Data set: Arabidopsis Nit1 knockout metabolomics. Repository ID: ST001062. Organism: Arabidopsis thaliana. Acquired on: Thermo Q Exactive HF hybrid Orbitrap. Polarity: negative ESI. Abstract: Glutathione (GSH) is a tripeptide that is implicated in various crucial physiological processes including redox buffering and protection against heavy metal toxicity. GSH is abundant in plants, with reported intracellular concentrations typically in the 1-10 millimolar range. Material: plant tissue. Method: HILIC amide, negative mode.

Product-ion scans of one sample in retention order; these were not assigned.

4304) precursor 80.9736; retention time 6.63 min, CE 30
|Mass|relative abundance|
|---:|---:|
|50.0041|0.405|
|51.8469|0.516|
|78.9577|1.000|
|80.9738|0.480|

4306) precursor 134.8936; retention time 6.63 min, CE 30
|Mass|relative abundance|
|---:|---:|
|99.9245|0.014|
|134.8936|1.000|

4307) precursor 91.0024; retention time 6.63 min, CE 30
|Mass|relative abundance|
|---:|---:|
|73.7622|1.000|

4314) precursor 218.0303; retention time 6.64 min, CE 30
|Mass|relative abundance|
|---:|---:|
|72.9918|1.000|
|100.0028|0.573|

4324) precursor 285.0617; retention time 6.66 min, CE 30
|Mass|relative abundance|
|---:|---:|
|108.0205|0.675|
|109.0283|0.155|
|151.0392|0.033|
|152.0106|1.000|
|153.0184|0.642|
|285.0617|0.926|

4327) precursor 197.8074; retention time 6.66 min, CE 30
|Mass|relative abundance|
|---:|---:|
|160.8413|0.347|
|162.8383|0.922|
|197.8075|1.000|

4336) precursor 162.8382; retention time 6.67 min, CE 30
|Mass|relative abundance|
|---:|---:|
|162.8384|1.000|
|162.8708|0.007|

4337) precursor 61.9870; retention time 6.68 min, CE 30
|Mass|relative abundance|
|---:|---:|
|61.9870|1.000|

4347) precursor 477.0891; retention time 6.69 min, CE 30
|Mass|relative abundance|
|---:|---:|
|108.0206|0.097|
|152.0106|0.211|
|153.0184|0.184|
|285.0617|1.000|

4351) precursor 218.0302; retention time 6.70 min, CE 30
|Mass|relative abundance|
|---:|---:|
|72.9918|1.000|
|100.0028|0.532|

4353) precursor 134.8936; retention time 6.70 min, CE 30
|Mass|relative abundance|
|---:|---:|
|99.9246|0.017|
|134.8936|1.000|

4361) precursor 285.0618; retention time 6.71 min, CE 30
|Mass|relative abundance|
|---:|---:|
|108.0205|0.569|
|109.0283|0.125|
|151.0392|0.030|
|152.0106|0.888|
|153.0184|0.533|
|285.0618|1.000|

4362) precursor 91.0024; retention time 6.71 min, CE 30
|Mass|relative abundance|
|---:|---:|
|50.5751|0.970|
|66.8196|1.000|
|67.3009|0.860|

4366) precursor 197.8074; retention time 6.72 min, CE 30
|Mass|relative abundance|
|---:|---:|
|72.0164|0.179|
|82.1116|0.200|
|124.9044|0.167|
|151.0609|0.247|
|152.0639|1.000|

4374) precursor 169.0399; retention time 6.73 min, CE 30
|Mass|relative abundance|
|---:|---:|
|168.9945|0.006|
|169.0132|0.007|
|169.0399|1.000|
|169.0751|0.013|

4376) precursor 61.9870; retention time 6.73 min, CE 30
|Mass|relative abundance|
|---:|---:|
|61.9870|1.000|

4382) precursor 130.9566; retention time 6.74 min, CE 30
|Mass|relative abundance|
|---:|---:|
|56.2929|1.000|
|70.1265|0.979|

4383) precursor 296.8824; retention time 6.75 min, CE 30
|Mass|relative abundance|
|---:|---:|
|128.9585|1.000|
|217.7585|0.038|

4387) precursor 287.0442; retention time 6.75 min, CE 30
|Mass|relative abundance|
|---:|---:|
|72.0079|0.044|
|74.0235|0.033|
|116.0495|0.152|
|142.0649|0.041|
|159.0920|0.077|
|203.0822|1.000|
|214.0267|0.033|
|241.0384|0.283|

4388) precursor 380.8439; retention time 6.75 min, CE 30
|Mass|relative abundance|
|---:|---:|
|128.9585|1.000|

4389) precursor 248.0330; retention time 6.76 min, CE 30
|Mass|relative abundance|
|---:|---:|
|72.0077|0.043|
|147.0442|0.195|
|164.0708|1.000|

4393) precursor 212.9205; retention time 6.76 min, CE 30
|Mass|relative abundance|
|---:|---:|
|64.9691|0.073|
|128.9585|1.000|
|149.1161|0.073|

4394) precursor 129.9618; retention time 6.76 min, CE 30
|Mass|relative abundance|
|---:|---:|
|63.1711|1.000|
|76.8082|0.918|
|84.9297|0.808|
|118.4439|0.905|

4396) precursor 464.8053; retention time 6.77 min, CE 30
|Mass|relative abundance|
|---:|---:|
|128.9585|1.000|
|212.9204|0.034|

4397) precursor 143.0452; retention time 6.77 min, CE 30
|Mass|relative abundance|
|---:|---:|
|71.0124|0.365|
|87.0550|0.474|
|87.9841|0.250|
|115.0498|1.000|

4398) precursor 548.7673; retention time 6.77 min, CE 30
|Mass|relative abundance|
|---:|---:|
|128.9585|1.000|
|212.9203|0.070|
|296.8832|0.083|

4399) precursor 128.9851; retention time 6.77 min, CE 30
|Mass|relative abundance|
|---:|---:|
|51.3651|0.821|
|58.5143|0.878|
|79.8759|1.000|
|91.2331|0.860|

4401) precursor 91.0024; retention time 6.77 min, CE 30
|Mass|relative abundance|
|---:|---:|
|52.5042|1.000|
|52.7079|0.955|
|57.1038|0.854|
|65.7314|0.918|

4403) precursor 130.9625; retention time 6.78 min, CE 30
|Mass|relative abundance|
|---:|---:|
|56.4461|0.832|
|83.7439|1.000|
|127.2211|0.909|

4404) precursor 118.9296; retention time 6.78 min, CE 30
|Mass|relative abundance|
|---:|---:|
|56.0704|0.998|
|61.3464|0.954|
|96.4304|1.000|
|110.5951|0.933|

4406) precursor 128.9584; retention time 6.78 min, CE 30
|Mass|relative abundance|
|---:|---:|
|56.1716|0.852|
|58.2993|0.946|
|90.6797|0.986|
|112.8314|0.982|
|115.9818|1.000|

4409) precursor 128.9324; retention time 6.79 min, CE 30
|Mass|relative abundance|
|---:|---:|
|69.1012|0.738|
|111.0920|1.000|
|112.0530|0.722|

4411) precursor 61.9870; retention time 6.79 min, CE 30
|Mass|relative abundance|
|---:|---:|
|61.9870|1.000|

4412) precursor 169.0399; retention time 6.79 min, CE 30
|Mass|relative abundance|
|---:|---:|
|169.0052|0.013|
|169.0400|1.000|
|169.0842|0.008|

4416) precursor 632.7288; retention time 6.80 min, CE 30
|Mass|relative abundance|
|---:|---:|
|128.9585|1.000|
|212.9203|0.068|
|296.8821|0.182|

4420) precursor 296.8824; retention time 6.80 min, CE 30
|Mass|relative abundance|
|---:|---:|
|128.9585|1.000|

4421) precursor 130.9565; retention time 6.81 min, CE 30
|Mass|relative abundance|
|---:|---:|
|50.8893|0.917|
|66.2812|0.870|
|76.8676|0.895|
|90.4903|1.000|

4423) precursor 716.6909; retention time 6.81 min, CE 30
|Mass|relative abundance|
|---:|---:|
|128.9585|1.000|
|212.9207|0.079|
|296.8822|0.260|
|380.8448|0.036|

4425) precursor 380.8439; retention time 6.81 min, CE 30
|Mass|relative abundance|
|---:|---:|
|128.9585|1.000|

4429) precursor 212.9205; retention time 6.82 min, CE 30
|Mass|relative abundance|
|---:|---:|
|128.9585|1.000|

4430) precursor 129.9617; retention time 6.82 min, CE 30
|Mass|relative abundance|
|---:|---:|
|50.7803|0.967|
|67.5131|0.905|
|68.3675|0.868|
|73.6244|1.000|
|78.9428|0.936|

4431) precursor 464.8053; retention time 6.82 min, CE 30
|Mass|relative abundance|
|---:|---:|
|128.9585|1.000|
|212.9207|0.048|

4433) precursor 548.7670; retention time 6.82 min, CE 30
|Mass|relative abundance|
|---:|---:|
|128.9585|1.000|
|212.9203|0.047|
|296.8825|0.059|

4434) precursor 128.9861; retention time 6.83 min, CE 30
|Mass|relative abundance|
|---:|---:|
|62.8036|0.918|
|72.3296|1.000|

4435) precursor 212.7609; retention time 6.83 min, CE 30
|Mass|relative abundance|
|---:|---:|
|128.9585|1.000|

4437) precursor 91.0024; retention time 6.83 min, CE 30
|Mass|relative abundance|
|---:|---:|
|86.4666|1.000|

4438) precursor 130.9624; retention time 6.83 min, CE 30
|Mass|relative abundance|
|---:|---:|
|61.9356|1.000|
|64.3038|1.000|
|77.8317|0.941|

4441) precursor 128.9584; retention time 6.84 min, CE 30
|Mass|relative abundance|
|---:|---:|
|50.9345|0.889|
|54.7121|0.979|
|92.4884|0.970|
|99.8837|1.000|

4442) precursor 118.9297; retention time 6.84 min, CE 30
|Mass|relative abundance|
|---:|---:|
|60.2305|0.820|
|63.9657|1.000|
|75.7864|0.785|
|83.1994|0.858|

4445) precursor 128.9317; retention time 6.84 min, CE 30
|Mass|relative abundance|
|---:|---:|
|50.5473|0.843|
|72.5952|0.840|
|97.4310|0.933|
|101.7231|1.000|
|121.1541|0.952|

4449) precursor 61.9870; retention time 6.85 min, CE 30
|Mass|relative abundance|
|---:|---:|
|61.9870|1.000|

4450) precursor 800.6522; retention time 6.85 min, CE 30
|Mass|relative abundance|
|---:|---:|
|128.9585|1.000|
|212.9202|0.083|
|296.8822|0.281|
|380.8443|0.104|

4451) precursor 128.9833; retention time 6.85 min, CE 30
|Mass|relative abundance|
|---:|---:|
|52.3380|0.840|
|54.4593|0.928|
|54.7664|0.834|
|73.6561|0.885|
|78.0785|1.000|
|115.8333|0.882|
|125.7124|0.951|

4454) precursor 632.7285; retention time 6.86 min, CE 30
|Mass|relative abundance|
|---:|---:|
|128.9585|1.000|
|212.9206|0.071|
|296.8825|0.166|

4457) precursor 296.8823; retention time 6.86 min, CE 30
|Mass|relative abundance|
|---:|---:|
|128.9585|1.000|

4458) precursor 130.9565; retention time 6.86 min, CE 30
|Mass|relative abundance|
|---:|---:|
|53.0446|1.000|
|54.9137|0.795|
|54.9515|0.851|
|55.0864|0.861|
|55.9391|0.836|
|72.0168|0.863|
|78.0154|0.798|
|79.0864|0.859|
|81.9423|0.758|
|88.1251|0.833|
|90.9401|0.784|
|97.1025|0.811|
|104.9571|0.766|
|105.8622|0.773|
|112.9650|0.827|
|119.9909|0.808|
|122.0613|0.894|
|125.1586|0.812|

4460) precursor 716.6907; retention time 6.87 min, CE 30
|Mass|relative abundance|
|---:|---:|
|128.9585|1.000|
|212.9204|0.072|
|296.8826|0.192|
|380.8431|0.036|

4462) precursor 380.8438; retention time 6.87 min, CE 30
|Mass|relative abundance|
|---:|---:|
|128.9585|1.000|

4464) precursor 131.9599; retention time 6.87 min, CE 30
|Mass|relative abundance|
|---:|---:|
|50.0717|0.792|
|52.9345|0.771|
|53.9784|0.889|
|64.0902|1.000|
|70.0765|0.884|
|74.9722|0.889|
|74.9767|0.853|
|77.9321|0.993|
|80.0535|0.879|
|84.8902|0.993|
|89.8979|0.832|
|90.0943|0.825|
|99.0157|0.793|
|108.1128|0.908|
|108.8561|0.789|
|113.9527|0.884|
|116.8461|0.989|
|118.9854|0.902|

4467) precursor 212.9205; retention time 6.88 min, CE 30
|Mass|relative abundance|
|---:|---:|
|128.9585|1.000|
